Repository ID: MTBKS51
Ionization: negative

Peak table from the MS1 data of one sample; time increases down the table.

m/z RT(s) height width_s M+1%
483.058 144 3.3e1 3 -
160.903 144 4.1e0 5 -
145.928 144 4.1e0 4 -
360.023 145 1.5e1 10 -
367.068 145 4.6e1 3 -
180.064 145 3.1e1 4 -
164.897 145 6.1e0 5 -
191.040 146 3.0e1 4 -
147.046 146 1.9e1 3 -
506.143 146 1.1e1 6 -
142.948 146 1.5e1 3 -
343.087 146 1.2e1 4 -
643.116 147 2.3e1 4 -
162.982 147 7.4e0 3 -
443.020 147 7.1e0 6 -
102.953 147 1.7e1 6 -
1009.292 148 1.0e1 2 -
645.098 148 9.1e0 4 -
356.994 148 4.9e1 4 -
113.025 148 2.2e1 4 -
345.047 148 1.1e1 5 -
613.142 149 7.1e0 7 -
102.949 150 1.9e1 6 -
114.054 150 5.1e0 4 -
449.116 151 3.6e1 3 25
152.897 151 1.6e1 4 -
159.894 151 6.1e0 5 -
117.927 151 6.1e0 4 -
125.022 153 1.5e1 3 -
134.863 153 1.0e1 3 -
122.025 154 3.1e1 3 -
508.104 154 1.4e1 4 -
147.045 155 3.5e1 4 -
506.947 155 1.8e1 3 -
496.028 155 4.1e0 5 -
410.023 155 5.3e1 2 -
162.987 155 6.1e0 3 -
493.014 156 2.0e1 3 -
565.026 156 7.1e0 4 -
645.103 156 5.1e0 4 -
